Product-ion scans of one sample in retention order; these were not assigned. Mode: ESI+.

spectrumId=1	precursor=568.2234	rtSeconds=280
Ion m/z|relative abundance
545.2096|100.0
411.2204|62.0
527.2003|60.0
429.2307|43.3
546.2079|23.9
447.2455|23.4
393.2106|21.9
412.2229|16.5
465.2521|16.1
430.2308|13.6
528.2006|12.4
547.2038|9.2
448.2454|8.7
373.2769|8.2
394.2173|7.7
509.2018|7.0
491.1777|6.7
355.2577|6.3

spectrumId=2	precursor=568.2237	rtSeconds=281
Ion m/z|relative abundance
545.2060|100.0
527.1978|70.2
411.2216|43.2
429.2286|22.6
546.2151|17.6
393.2078|16.9
447.2418|16.8
547.2200|15.0
528.1987|11.7
412.2225|8.9
509.1907|8.8
529.2010|8.7
465.2553|6.3
466.2585|6.2
394.2157|5.7
430.2374|5.7
448.2436|5.7
491.1706|4.7

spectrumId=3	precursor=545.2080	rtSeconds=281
Ion m/z|relative abundance
527.2006|100.0
545.2071|93.8
411.2210|71.7
429.2333|32.4
184.0774|27.0
543.3182|24.4
429.3013|21.1
265.1422|19.5
355.2701|15.9
528.1937|15.2
543.1661|14.6
543.2809|14.4
431.2451|13.9
447.2498|13.4
403.1965|12.6
447.1964|12.6
412.2114|12.3
509.1941|12.1

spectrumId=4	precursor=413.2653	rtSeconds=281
Ion m/z|relative abundance
413.2647|100.0
177.0527|12.8
253.0525|11.1
86.0972|9.9
177.0291|9.9
334.2819|9.9
181.0633|9.6
207.1630|9.4
257.1396|8.9
113.0047|8.7
248.9793|8.4
411.2786|8.4
148.0786|8.2
352.2022|8.2
375.3081|8.2
99.0805|8.0
205.0860|8.0
233.1495|8.0

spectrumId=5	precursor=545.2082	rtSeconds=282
Ion m/z|relative abundance
545.2122|100.0
527.1949|43.5
411.2189|38.5
528.1946|37.6
355.2619|31.5
543.3000|24.8
542.3527|23.7
530.2703|20.1
184.0727|19.2
393.2147|18.4
529.1974|17.0
543.3798|16.7
394.2080|16.4
412.2195|15.3
409.1877|14.8
447.2334|13.9
543.2461|13.9
509.2043|13.4

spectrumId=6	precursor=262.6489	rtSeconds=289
Ion m/z|relative abundance
233.1276|100.0
224.1309|97.7
261.1459|71.6
251.1434|63.6
215.1268|44.3
161.1306|43.2
220.0538|43.2
152.0845|42.0
239.1406|42.0
245.1438|42.0
170.0714|40.9
236.1327|39.8
185.1012|37.5
201.0642|37.5
223.1210|37.5
137.1297|36.4
250.1085|36.4
177.0576|35.2

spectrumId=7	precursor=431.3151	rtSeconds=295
Ion m/z|relative abundance
413.3055|100.0
431.3123|53.0
414.3057|22.2
213.1633|18.4
332.1189|16.8
429.2179|16.8
429.2496|16.0
429.2773|15.6
196.1223|14.0
373.1686|13.5
171.1155|11.0
199.1550|9.8
127.0954|9.0
415.1865|8.9
231.1844|8.5
277.2192|8.5
412.2322|8.5
175.1450|8.3

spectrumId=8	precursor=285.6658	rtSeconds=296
Ion m/z|relative abundance
224.1250|100.0
260.1503|85.5
251.1409|71.9
233.1301|65.6
215.1189|62.3
272.1568|62.3
274.1526|33.2
242.1347|32.3
206.1147|31.4
191.1057|24.2
263.1511|18.4
160.0826|17.8
207.1214|17.8
252.1445|16.6
269.1046|16.6
205.1297|16.0
225.1270|15.7
239.1892|14.8

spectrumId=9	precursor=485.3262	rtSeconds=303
Ion m/z|relative abundance
485.3228|100.0
467.3185|36.3
201.1617|31.7
119.0861|24.9
439.3223|23.5
425.3032|21.9
175.1472|21.7
471.3132|21.7
133.1006|19.7
145.1028|18.9
483.3109|18.9
468.3251|17.7
219.1763|17.5
95.0844|16.9
173.1304|16.9
143.0849|16.3
159.1159|16.3
449.3077|16.1

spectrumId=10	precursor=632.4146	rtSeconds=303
Ion m/z|relative abundance
632.4111|100.0
355.2566|63.6
379.2903|62.3
373.2715|55.1
465.2528|44.9
166.0858|39.4
429.2287|36.0
447.2431|32.6
346.1866|27.5
427.2207|25.4
585.3136|24.2
593.3252|24.2
147.1140|22.5
331.1977|22.5
614.4023|22.5
347.1951|21.6
345.1783|21.2
630.3864|21.2

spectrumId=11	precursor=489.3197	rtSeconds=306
Ion m/z|relative abundance
489.3159|100.0
473.3103|71.7
453.2992|69.5
471.3145|57.9
173.1336|56.0
487.3124|55.0
147.1172|54.7
425.3098|52.8
119.0864|51.6
191.1456|46.9
121.1012|45.0
159.1171|45.0
468.3193|45.0
175.1503|38.7
472.3135|38.7
161.1330|36.8
205.1612|35.5
189.1251|34.9

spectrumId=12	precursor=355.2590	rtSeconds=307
Ion m/z|relative abundance
355.2565|100.0
159.1172|13.6
353.2444|11.6
309.2598|10.9
247.1726|10.8
145.1032|10.4
147.1151|9.2
143.0842|7.9
185.1380|7.8
337.2565|7.1
135.1198|5.7
339.2937|5.7
273.1886|5.6
181.0973|5.4
227.1537|5.4
161.1345|5.1
175.1109|5.0
130.0811|4.9

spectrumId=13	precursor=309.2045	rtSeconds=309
Ion m/z|relative abundance
309.2010|100.0
95.0882|20.3
109.0992|15.5
145.1029|15.2
216.1266|14.8
134.1042|13.5
175.0715|13.5
94.0452|12.8
182.1347|11.4
272.8718|11.4
307.2199|11.4
131.0834|11.0
263.1266|11.0
269.1906|11.0
297.1314|11.0
155.0896|10.7
238.8768|10.7
136.1160|10.0

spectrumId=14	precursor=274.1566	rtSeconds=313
Ion m/z|relative abundance
272.1578|100.0
224.1256|89.2
263.1521|67.5
235.1294|48.4
215.1225|44.6
255.1681|44.6
233.1321|40.8
255.1488|37.6
228.1430|33.8
175.1490|30.6
209.1199|29.9
154.9917|27.4
245.1391|26.1
111.0477|25.5
260.1474|25.5
229.1606|24.8
227.1272|22.9
124.1129|21.7

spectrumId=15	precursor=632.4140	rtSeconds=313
Ion m/z|relative abundance
632.4124|100.0
492.2105|27.1
373.2735|25.0
432.1954|21.8
447.2395|17.6
629.3826|17.6
204.0952|17.1
476.2165|16.8
255.1133|15.5
585.2853|15.3
120.0746|14.2
392.2805|13.7
182.0960|13.2
355.2502|13.2
301.1588|12.9
265.1268|12.6
347.1968|12.6
302.1503|12.1

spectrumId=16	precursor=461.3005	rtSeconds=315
Ion m/z|relative abundance
461.2998|100.0
337.1750|54.6
393.2355|32.3
130.0862|16.4
274.1437|15.5
338.1798|15.1
459.2552|11.2
443.2871|9.8
459.3110|9.3
291.1725|9.1
157.1022|7.3
135.1202|7.2
162.1295|7.1
458.2991|7.0
202.1206|6.9
84.0818|6.8
375.2242|6.7
215.1509|6.6

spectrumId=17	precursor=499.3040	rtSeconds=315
Ion m/z|relative abundance
499.2980|100.0
173.1334|53.2
457.3352|51.0
439.3192|43.8
497.3220|42.8
464.2858|40.9
497.2745|39.0
201.1660|34.1
453.3011|33.8
485.3033|29.2
219.1395|27.3
355.2565|27.3
437.3040|26.6
109.1011|24.4
145.1024|23.4
177.1607|22.4
119.0817|22.1
447.2380|21.4

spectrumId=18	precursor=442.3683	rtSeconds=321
Ion m/z|relative abundance
442.3702|100.0
427.3386|44.5
159.1151|36.2
214.1796|35.3
110.0661|31.2
440.3587|31.2
428.3219|28.9
173.1344|28.4
131.0897|27.5
425.3327|27.1
121.0988|24.8
81.0643|24.3
146.0833|24.3
162.0981|24.3
309.0859|23.4
407.2989|22.5
422.2391|22.5
114.0903|21.1

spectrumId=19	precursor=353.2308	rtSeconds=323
Ion m/z|relative abundance
353.2299|100.0
351.2137|18.5
310.2708|17.5
335.1843|16.4
95.0837|15.7
81.0689|13.2
139.1511|12.5
109.0695|11.8
293.1840|11.2
263.1955|10.0
183.0985|9.6
351.2790|9.6
171.1143|9.3
173.1340|9.3
335.2404|9.1
255.9848|8.9
333.2044|8.9
281.1567|8.2

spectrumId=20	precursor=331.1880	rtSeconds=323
Ion m/z|relative abundance
331.1917|100.0
315.1945|14.7
203.1116|14.2
187.0731|12.0
159.0934|10.2
329.2030|10.2
229.1229|9.8
149.1298|9.6
155.0900|9.6
265.1278|9.6
293.2074|9.6
216.1505|8.9
310.1617|8.9
179.1090|8.7
208.0978|8.2
264.1718|8.2
191.0887|8.0
153.0929|7.8

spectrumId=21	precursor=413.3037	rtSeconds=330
Ion m/z|relative abundance
413.3062|100.0
411.2844|32.2
118.0858|24.9
377.2917|19.0
371.1313|18.3
397.3085|18.3
253.1895|17.2
411.3322|16.8
84.0800|16.5
341.2685|16.5
395.2902|16.5
216.1427|16.1
129.0687|15.7
238.1091|15.0
365.7650|15.0
397.1263|15.0
411.2226|15.0
287.1957|14.6

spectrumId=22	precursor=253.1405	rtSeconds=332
Ion m/z|relative abundance
253.1410|100.0
224.1283|34.4
233.1409|19.3
156.0817|17.0
245.1683|14.1
135.1183|13.7
174.0999|13.3
242.1333|13.0
83.0815|12.2
198.1443|10.7
211.1024|10.0
226.1195|10.0
215.0686|9.6
106.0729|8.9
193.0479|8.9
203.0597|8.5
218.1277|8.5
243.0937|8.5

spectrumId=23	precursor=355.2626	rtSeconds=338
Ion m/z|relative abundance
355.2621|100.0
133.0998|12.0
215.1785|11.7
147.1197|8.8
107.0851|8.4
259.1676|8.0
81.0695|7.4
119.0865|7.4
338.2708|7.0
117.0740|6.2
145.1015|6.2
173.1310|6.2
340.2936|5.9
271.1411|5.7
339.2568|5.7
161.1339|5.6
195.1358|5.6
353.2361|5.5

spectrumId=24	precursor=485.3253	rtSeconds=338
Ion m/z|relative abundance
485.3268|100.0
147.1181|66.1
467.3159|51.6
201.1657|48.9
407.2928|47.1
439.3216|41.4
482.3578|40.5
421.3098|39.2
483.3181|38.8
144.0979|37.9
119.0875|36.6
161.1311|35.7
187.1481|33.9
483.3489|33.9
217.1909|33.5
469.2953|33.5
159.1160|33.0
483.2513|31.7

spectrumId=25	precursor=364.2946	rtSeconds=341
Ion m/z|relative abundance
364.2966|100.0
291.2812|31.8
318.2911|30.5
347.3044|29.9
348.3035|19.7
302.2184|15.0
320.3066|14.5
330.2809|12.9
251.1862|12.3
260.1100|10.9
362.3064|9.4
243.1387|9.2
349.3145|8.6
226.0249|8.2
317.1527|8.2
324.6526|8.2
271.1445|7.6
251.0255|7.2

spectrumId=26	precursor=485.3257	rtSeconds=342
Ion m/z|relative abundance
485.3228|100.0
467.3163|43.8
159.1188|42.7
421.3024|33.5
439.3187|32.7
187.1483|30.8
197.1306|29.2
161.1322|28.9
468.3344|28.9
201.1657|25.4
241.1608|25.0
173.0967|24.6
163.1523|24.2
423.3338|23.8
135.1174|23.1
482.3251|22.7
129.0708|22.3
290.2106|22.3

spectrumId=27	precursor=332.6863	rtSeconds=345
Ion m/z|relative abundance
277.2151|100.0
271.1418|85.9
309.6656|85.1
321.1781|76.0
321.6737|71.1
295.2226|59.5
135.1188|48.8
129.0701|47.1
258.1731|44.6
279.2274|44.6
313.2385|41.3
331.1781|41.3
243.1224|40.5
125.0951|35.5
242.1340|35.5
185.1134|33.9
128.0613|33.1
311.6720|33.1

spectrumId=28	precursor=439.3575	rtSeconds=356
Ion m/z|relative abundance
175.1495|100.0
135.1172|73.1
121.1029|70.7
421.3300|61.9
353.2889|60.3
133.1025|58.8
437.3011|57.2
335.0186|53.2
163.1082|52.4
151.1488|51.6
147.1190|49.2
213.1639|47.7
381.3177|47.7
421.2257|46.8
111.0807|46.0
159.1169|46.0
219.1722|46.0
173.1352|45.3

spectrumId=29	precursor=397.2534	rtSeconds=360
Ion m/z|relative abundance
397.2567|100.0
395.2351|4.6
125.0723|4.1
121.1010|4.1
300.8764|4.0
381.3156|3.5
85.0676|3.4
119.0834|3.4
187.1471|3.4
394.6600|3.4
395.2709|3.4
395.1947|3.3
308.6939|3.2
377.2647|3.2
167.0779|3.2
171.0831|3.2
236.1057|3.0
395.3360|3.0

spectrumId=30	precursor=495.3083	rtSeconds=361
Ion m/z|relative abundance
495.3108|100.0
149.0946|21.3
493.2886|17.9
493.3166|16.9
129.0990|15.1
493.3503|14.4
109.1000|13.6
133.0986|13.4
279.2326|12.4
135.1200|11.9
492.3423|11.2
475.3152|10.9
254.1613|10.4
260.2248|10.4
425.1858|10.4
352.8546|9.9
442.7845|9.9
120.0803|9.7

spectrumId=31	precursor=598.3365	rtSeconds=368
Ion m/z|relative abundance
208.0601|100.0
162.0553|66.6
190.0479|29.5
209.0630|8.3
598.3374|6.9
575.2844|6.9
163.0543|5.4
576.2964|4.1
355.2677|3.9
337.2292|3.5
595.3045|3.1
511.2732|3.0
547.2965|2.9
596.3400|2.9
175.1473|2.3
353.2034|2.3
241.1951|2.2
574.3005|2.1

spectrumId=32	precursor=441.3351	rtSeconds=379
Ion m/z|relative abundance
201.1656|100.0
424.3015|85.3
109.1020|75.4
423.3273|67.4
421.3416|66.7
133.1031|64.7
203.1772|64.7
163.1484|62.0
439.3520|58.7
298.2414|54.7
95.0852|52.7
228.1089|48.7
145.1052|48.0
147.1166|46.7
191.1792|46.0
405.3212|46.0
423.3601|43.3
439.2767|40.7

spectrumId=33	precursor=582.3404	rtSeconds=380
Ion m/z|relative abundance
192.0655|100.0
146.0608|42.5
174.0586|17.5
355.2592|7.3
147.0642|6.3
193.0643|6.2
324.2879|6.0
582.3466|5.3
579.2527|4.9
128.0513|4.3
580.3257|4.1
339.6700|3.9
118.0642|3.8
285.2525|3.7
373.2680|3.7
153.0909|3.5
253.2016|3.4
579.3535|3.4

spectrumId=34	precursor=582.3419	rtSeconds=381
Ion m/z|relative abundance
192.0652|100.0
146.0602|75.9
184.0737|27.1
204.0880|18.3
567.3371|16.6
174.0532|15.5
283.0217|13.1
312.2922|12.3
355.2628|11.9
580.3588|11.2
580.2922|10.4
186.0743|9.9
324.2882|9.0
185.1358|8.8
565.3560|8.8
580.4013|8.4
138.0539|7.5
193.0819|7.5

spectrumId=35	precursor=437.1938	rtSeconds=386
Ion m/z|relative abundance
437.1926|100.0
297.2408|8.9
435.3021|6.3
417.3497|3.9
389.2112|3.7
329.1439|3.3
312.2273|3.3
362.2846|3.0
185.0712|2.7
285.2260|2.7
409.3435|2.7
421.2255|2.7
421.3024|2.7
426.2607|2.7
435.2141|2.7
84.0801|2.7
192.1505|2.7
299.2233|2.7

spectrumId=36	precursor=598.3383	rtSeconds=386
Ion m/z|relative abundance
208.0598|100.0
162.0550|63.8
355.2639|41.8
335.2587|21.6
190.0495|20.2
598.3420|14.1
209.0640|9.9
191.0530|9.3
356.2662|8.0
337.2598|7.9
373.2711|5.9
562.3140|5.5
580.3379|5.2
121.1034|4.7
164.0577|4.5
273.1887|4.3
245.1520|4.1
163.1154|3.6

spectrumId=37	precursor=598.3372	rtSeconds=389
Ion m/z|relative abundance
208.0602|100.0
162.0549|73.1
355.2584|38.2
190.0488|20.9
598.3383|17.3
335.2544|16.0
209.0613|15.4
146.0572|9.7
373.2733|9.0
199.1486|7.3
596.3568|6.6
595.3621|6.3
563.3198|5.4
580.3367|5.2
595.3312|5.2
356.2713|5.0
144.0534|5.0
345.1953|4.7

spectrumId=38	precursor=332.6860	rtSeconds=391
Ion m/z|relative abundance
262.1410|100.0
271.1512|90.8
151.0756|64.6
280.1520|51.8
249.1470|50.3
240.1443|47.5
191.1079|44.7
195.1372|41.1
309.6959|36.9
152.0763|35.4
312.6747|35.4
231.0793|33.3
279.1354|32.6
297.2486|31.9
149.0973|29.8
95.0833|28.4
193.1628|28.4
266.0313|28.4

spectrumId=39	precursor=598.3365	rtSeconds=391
Ion m/z|relative abundance
208.0605|100.0
162.0551|40.1
355.2622|26.4
190.0490|16.6
209.0619|10.5
299.2577|9.5
356.2636|7.0
163.0589|6.4
598.3318|4.6
580.3388|4.0
373.2851|3.0
191.0546|2.9
335.2617|2.8
562.3315|2.4
596.3671|2.4
122.0598|2.4
548.2908|2.4
596.2569|2.4

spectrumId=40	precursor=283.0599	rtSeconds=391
Ion m/z|relative abundance
283.0575|100.0
253.0533|16.7
281.1791|9.4
268.2610|9.1
254.0496|6.0
210.0601|5.7
186.1485|4.3
84.0826|4.2
223.9981|4.1
225.1278|4.1
241.0583|4.0
176.0992|3.3
260.0870|3.3
109.0949|3.0
183.1702|3.0
265.2536|3.0
121.1035|2.9
137.0992|2.9

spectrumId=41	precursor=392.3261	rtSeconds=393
Ion m/z|relative abundance
392.3259|100.0
319.3078|28.7
346.3193|16.2
390.3107|12.5
348.3350|9.5
131.1144|9.4
390.2592|8.3
115.0965|6.1
373.2737|6.0
95.0858|5.9
326.2525|5.3
157.0913|5.1
320.3161|4.6
383.2665|4.6
390.0893|4.6
321.2994|4.1
355.2903|4.1
249.0592|3.9

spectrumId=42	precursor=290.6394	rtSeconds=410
Ion m/z|relative abundance
162.9442|100.0
184.0739|95.1
163.9492|67.2
216.9824|59.0
248.2459|55.8
215.9540|52.4
196.0178|50.8
241.0957|50.8
270.1010|50.8
113.9938|45.9
235.1558|45.9
118.9160|44.3
131.0014|42.6
192.9537|42.6
197.1297|42.6
210.0642|42.6
233.1929|42.6
243.1649|42.6

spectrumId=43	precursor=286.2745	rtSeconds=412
Ion m/z|relative abundance
286.2762|100.0
83.0861|16.4
256.2625|16.4
226.2531|12.1
240.2676|11.8
268.2644|11.8
232.1250|11.2
252.2431|10.3
121.0964|9.5
233.2364|9.5
122.1083|9.2
245.1454|8.6
266.2458|8.6
159.1133|8.3
267.9795|8.3
236.1517|7.8
280.2184|7.8
111.1137|7.5

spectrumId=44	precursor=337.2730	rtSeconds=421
Ion m/z|relative abundance
337.2727|100.0
135.1166|3.8
119.0833|3.7
95.0851|3.6
123.1160|3.5
83.0834|2.9
322.2768|2.5
81.0704|2.3
121.1008|2.3
335.2093|2.2
207.1754|2.1
161.1375|2.1
335.2527|2.1
97.0640|1.9
306.1945|1.8
109.1006|1.7
307.1959|1.6
284.1761|1.5

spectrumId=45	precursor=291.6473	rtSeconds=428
Ion m/z|relative abundance
184.0723|100.0
240.0982|86.6
86.0958|55.3
124.9998|50.6
104.1052|47.8
180.9583|43.5
198.9675|35.6
241.1078|22.5
251.1339|21.3
181.0292|19.4
118.9190|18.2
149.0126|17.8
154.0693|17.8
283.1384|17.0
258.0368|16.6
210.9701|15.0
136.9330|13.8
151.0210|13.4

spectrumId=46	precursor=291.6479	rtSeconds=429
Ion m/z|relative abundance
125.0009|100.0
240.0987|82.5
184.0726|77.0
118.9189|55.0
210.1167|42.2
177.0567|35.8
91.0555|32.1
283.1412|32.1
181.0238|31.2
233.0600|31.2
259.1670|30.3
248.0172|29.3
155.0931|28.4
242.1027|28.4
162.9510|27.5
86.0949|25.7
80.0578|24.8
97.0631|24.8

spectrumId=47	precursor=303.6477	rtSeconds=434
Ion m/z|relative abundance
284.2955|100.0
266.2822|17.3
285.3016|17.3
184.0759|16.7
125.0016|15.3
254.2856|12.8
104.1066|11.4
295.1415|10.7
240.0949|10.5
131.0007|10.4
91.0533|9.9
265.1008|8.1
86.0978|7.9
185.0804|7.9
212.2376|7.9
112.9944|7.5
286.2997|7.5
284.2469|7.3

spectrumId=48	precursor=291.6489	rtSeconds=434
Ion m/z|relative abundance
184.0743|100.0
240.1027|56.3
104.1055|52.7
172.9523|41.8
282.1852|38.2
216.9804|37.6
228.9785|35.8
180.9582|34.5
219.1772|33.9
154.9393|30.9
162.9490|26.7
136.9317|24.2
91.0557|21.2
210.9700|21.2
254.1053|21.2
85.0940|20.6
119.0155|20.6
198.9657|20.6

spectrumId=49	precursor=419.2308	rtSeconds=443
Ion m/z|relative abundance
419.2305|100.0
401.2241|34.6
386.1963|31.9
417.3560|15.6
400.3080|14.7
371.1847|13.8
404.2118|12.2
156.0749|12.0
334.1560|12.0
312.2449|11.1
145.0588|10.6
184.0795|10.6
402.2243|10.2
373.1873|9.7
330.1660|9.3
185.1316|9.0
213.0684|8.4
160.0781|8.1

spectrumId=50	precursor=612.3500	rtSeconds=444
Ion m/z|relative abundance
339.2882|100.0
612.3549|42.3
610.3328|23.7
340.2907|23.4
337.2696|21.5
274.0679|19.5
204.0840|17.0
220.0377|14.5
609.2640|13.7
158.0789|13.0
556.3077|10.0
558.3184|9.7
140.0667|8.8
265.2433|8.1
557.3046|7.9
313.2712|7.9
609.4386|6.7
176.0882|5.9

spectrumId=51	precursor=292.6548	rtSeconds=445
Ion m/z|relative abundance
240.0953|100.0
261.1278|43.0
275.2082|42.2
86.0928|39.1
136.9263|36.7
79.0490|35.9
219.1693|35.9
125.0007|35.2
95.0863|33.6
184.0712|30.5
238.1461|28.9
149.1408|28.1
139.0302|27.3
216.9855|23.4
158.0281|22.7
260.1374|22.7
268.1409|22.7
151.1427|21.9

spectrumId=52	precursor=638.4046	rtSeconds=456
Ion m/z|relative abundance
638.4011|100.0
152.0707|74.6
134.0607|72.2
135.0632|10.0
339.2882|9.3
153.0742|8.5
184.0738|7.2
188.0941|6.6
204.0866|6.2
451.3173|5.2
313.2757|4.0
223.1684|3.9
607.3471|3.7
231.1367|3.3
635.3373|3.3
558.3208|2.9
636.4490|2.9
229.1599|2.9

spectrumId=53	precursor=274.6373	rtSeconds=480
Ion m/z|relative abundance
263.1301|100.0
246.9874|40.4
172.9520|27.7
210.9709|20.2
228.9810|19.3
136.9308|18.7
190.9605|17.8
254.1220|17.8
152.0103|15.7
175.0354|14.5
118.9193|13.3
154.9391|12.6
254.0991|11.4
158.0408|9.3
269.1059|8.4
84.0877|7.5
173.1153|7.2
173.1302|7.2

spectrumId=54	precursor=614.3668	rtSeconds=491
Ion m/z|relative abundance
614.3639|100.0
341.3044|85.8
560.3331|53.8
158.0809|41.2
342.3101|23.0
176.0922|21.5
319.2258|19.1
140.0683|15.9
561.3404|13.3
578.3399|13.3
220.0370|9.4
542.3216|9.3
596.3565|8.8
276.0638|8.6
122.0593|6.9
320.2255|4.6
611.2832|4.4
482.3281|3.8

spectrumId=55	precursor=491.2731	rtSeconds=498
Ion m/z|relative abundance
491.2729|100.0
155.0108|71.2
229.0488|24.8
173.0213|23.1
251.0311|18.3
98.9826|17.7
488.3791|9.1
195.0053|8.2
488.3485|6.5
489.3004|6.3
247.0478|5.8
374.6633|5.5
83.0828|5.4
353.3046|5.3
176.9934|4.9
399.2234|4.9
341.2987|4.5
477.2231|4.5

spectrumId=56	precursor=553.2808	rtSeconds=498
Ion m/z|relative abundance
553.2807|100.0
184.0770|12.0
525.2831|10.9
465.2278|8.5
551.3814|7.2
421.1948|6.6
509.2510|6.3
453.2663|6.1
409.2393|5.7
507.2410|5.4
551.2609|4.4
550.3615|4.2
479.2160|4.1
550.4253|4.0
510.2570|3.9
481.2525|3.9
126.0572|3.8
526.2936|3.4

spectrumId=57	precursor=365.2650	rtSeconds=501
Ion m/z|relative abundance
365.2656|100.0
363.2513|57.5
123.0437|12.8
345.2780|10.2
137.0611|6.6
163.0745|6.2
363.3322|6.2
345.3206|5.7
346.2812|5.3
83.0846|4.2
303.2316|4.1
149.0244|3.9
350.3079|3.0
124.0483|2.8
149.0569|2.6
99.1173|2.4
274.7783|2.1
356.7340|1.9

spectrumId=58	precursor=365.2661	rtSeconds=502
Ion m/z|relative abundance
365.2666|100.0
363.2488|81.2
345.2769|14.0
123.0429|12.8
137.0601|10.7
163.0731|6.5
346.2715|5.0
149.0214|4.3
149.0625|4.3
361.9428|4.3
177.0879|3.8
161.1353|3.2
233.2535|3.1
109.0612|3.0
345.3290|2.7
81.0679|2.6
236.1721|2.6
307.0940|2.6

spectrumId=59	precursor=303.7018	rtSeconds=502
Ion m/z|relative abundance
292.1923|100.0
292.6932|41.9
260.1716|20.2
187.1462|14.5
281.1890|13.4
147.1106|10.5
272.1791|10.5
179.0592|10.0
95.0818|7.9
238.1573|7.9
91.0544|7.8
293.1909|7.2
189.1638|6.9
251.1594|6.6
136.9314|6.4
281.2310|6.4
291.1736|6.4
193.1965|6.2

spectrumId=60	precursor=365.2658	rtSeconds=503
Ion m/z|relative abundance
365.2676|100.0
363.2516|50.0
123.0461|12.6
163.0739|12.3
111.1180|9.8
149.0568|7.6
345.2710|6.4
363.2077|6.1
159.1172|5.6
79.0521|5.4
337.2242|5.1
227.1257|5.0
345.3282|5.0
346.2507|4.8
81.0686|4.4
133.1041|4.4
331.1378|4.0
89.1152|3.9

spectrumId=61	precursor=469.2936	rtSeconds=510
Ion m/z|relative abundance
155.0095|100.0
469.2879|53.3
229.0477|39.7
173.0211|26.2
98.9836|22.0
467.3146|21.6
453.3378|12.8
395.2550|11.8
467.2361|10.9
297.2787|8.8
425.3026|7.7
177.1642|7.4
450.3320|6.3
121.1017|5.3
205.1596|4.9
85.1038|4.9
83.0878|4.6
427.3615|4.6

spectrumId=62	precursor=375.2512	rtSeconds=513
Ion m/z|relative abundance
375.2506|100.0
285.2263|5.7
373.2907|5.0
119.0862|4.3
117.0683|4.2
121.1021|3.0
243.2108|2.8
316.2706|2.7
95.0500|2.5
197.1364|2.5
312.2381|2.5
323.2703|2.4
355.2402|2.4
200.1487|2.3
155.0638|2.3
115.0627|2.2
107.0860|2.0
129.1028|2.0

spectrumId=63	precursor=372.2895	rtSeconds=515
Ion m/z|relative abundance
157.1040|100.0
269.2240|84.5
317.1743|81.7
119.0848|80.3
121.0625|67.6
201.1277|67.6
370.2513|66.2
109.1009|63.4
213.1621|63.4
318.1761|63.4
107.0841|60.6
206.8316|59.2
245.1632|59.2
311.2360|59.2
130.0897|57.8
354.2779|57.8
121.0998|54.9
143.0852|52.1

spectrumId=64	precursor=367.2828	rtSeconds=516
Ion m/z|relative abundance
367.2815|100.0
365.2523|17.9
347.2966|15.1
365.3554|13.3
306.6808|10.4
109.0986|7.8
123.0441|7.0
239.1031|6.1
313.1100|5.7
348.2885|5.7
203.1906|5.6
264.1822|5.5
347.2531|5.5
290.2845|5.4
312.6891|5.4
295.7678|5.0
83.0685|4.7
365.1723|4.7

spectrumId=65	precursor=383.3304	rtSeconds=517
Ion m/z|relative abundance
383.3280|100.0
338.3467|43.6
163.1466|20.3
365.2983|17.7
381.3177|16.3
81.0687|14.2
244.1325|14.0
229.1921|12.9
339.3407|12.1
149.1312|10.9
233.1929|10.2
217.1940|9.8
191.1820|9.6
283.3156|8.6
161.1342|8.3
238.9829|7.9
271.2383|7.9
170.1069|7.5

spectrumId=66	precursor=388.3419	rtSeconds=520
Ion m/z|relative abundance
370.3319|100.0
388.3398|75.2
310.3100|35.1
292.3003|18.1
371.3356|17.8
352.3222|17.7
102.0553|8.6
293.2850|7.3
353.3258|5.4
328.3156|5.0
311.3169|4.1
329.3246|3.3
123.0430|3.2
386.2950|3.2
137.0420|3.0
282.3150|2.9
280.3012|2.8
109.1006|2.7

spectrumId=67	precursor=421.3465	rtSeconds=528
Ion m/z|relative abundance
421.3436|100.0
149.1340|15.9
219.1723|14.4
213.1618|13.4
159.1193|12.4
203.1460|10.5
147.1182|10.2
205.1582|10.2
119.0846|10.0
133.1003|9.5
145.0988|9.5
215.1785|9.4
95.0854|9.1
419.3301|8.8
175.1457|8.7
199.1498|8.6
189.1654|8.4
313.2470|7.8

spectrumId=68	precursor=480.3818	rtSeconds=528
Ion m/z|relative abundance
439.3569|100.0
440.3647|18.8
245.1882|16.2
421.3513|15.6
229.0455|12.5
227.1812|10.7
155.0104|10.0
219.1761|8.4
441.3633|8.4
273.2197|8.2
381.3181|8.1
409.3410|8.0
149.1308|6.9
139.1115|6.6
159.1159|6.2
165.0914|6.2
477.3501|5.6
478.3463|5.6

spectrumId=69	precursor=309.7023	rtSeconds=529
Ion m/z|relative abundance
298.1929|100.0
239.1566|40.9
307.2007|33.3
298.6920|31.6
248.1638|31.0
292.2599|24.0
176.1560|14.3
307.7028|14.3
289.1772|13.5
112.1237|12.9
263.0835|12.6
175.1533|12.0
239.1041|12.0
230.1595|11.7
233.1635|11.7
308.2015|11.7
294.1912|11.4
297.6820|10.8

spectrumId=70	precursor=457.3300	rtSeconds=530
Ion m/z|relative abundance
457.3282|100.0
455.3270|25.8
184.0735|7.0
323.2551|5.7
229.2008|4.5
147.1178|4.4
281.2029|4.4
165.1688|4.2
132.1007|3.9
421.3456|3.9
439.2953|3.7
175.1439|3.5
191.1820|3.5
145.1368|3.4
86.0953|3.2
158.0307|3.2
190.2194|3.0
121.0927|2.9

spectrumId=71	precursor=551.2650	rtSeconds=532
Ion m/z|relative abundance
551.2631|100.0
523.2709|13.7
495.2751|8.8
435.2175|8.1
463.2109|7.0
313.2716|6.3
184.0748|6.1
451.2466|5.9
421.1999|5.5
524.2754|5.2
449.2380|5.0
508.2516|4.9
407.2213|4.7
536.2455|4.2
137.0617|3.8
494.2391|3.7
507.2455|3.3
548.3983|3.2

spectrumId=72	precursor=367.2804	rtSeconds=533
Ion m/z|relative abundance
367.2832|100.0
365.2669|33.0
123.0444|11.4
149.1352|9.2
347.3038|7.7
135.1146|5.8
161.1293|5.7
187.1220|5.5
352.3254|5.4
350.3027|4.7
205.0879|4.0
291.0769|4.0
158.1010|3.8
201.0054|3.7
86.0061|3.6
137.0701|3.6
349.7583|3.6
189.1613|3.5

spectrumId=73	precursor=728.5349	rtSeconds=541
Ion m/z|relative abundance
374.2564|100.0
551.3982|46.7
374.7602|44.8
551.8964|36.1
377.2654|30.0
375.2611|19.9
337.2050|17.7
206.1269|10.8
243.1455|10.7
552.4066|10.4
131.0009|7.7
263.2415|7.1
319.1930|5.9
112.0275|5.5
149.0132|5.1
197.1203|5.0
393.2265|3.4
725.5334|3.4

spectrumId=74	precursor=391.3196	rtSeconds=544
Ion m/z|relative abundance
123.0440|100.0
373.3130|77.6
391.3252|77.3
163.0771|52.4
149.0601|25.7
137.0616|20.3
124.0483|14.3
389.2288|14.1
95.0875|13.8
375.3188|13.8
389.2716|13.0
374.3098|12.7
389.3515|12.4
380.1384|11.9
371.2672|10.5
374.2661|10.3
194.1312|10.0
277.2203|10.0

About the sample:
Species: Mus musculus
MS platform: maXis
Method: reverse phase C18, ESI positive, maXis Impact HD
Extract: ethanol-water (9:1)
Strain: FVB
Time: 2-3 months
Antibiotics: none
Health: TGFbrko
Material: feces
Treatment: normal chow diet
Project: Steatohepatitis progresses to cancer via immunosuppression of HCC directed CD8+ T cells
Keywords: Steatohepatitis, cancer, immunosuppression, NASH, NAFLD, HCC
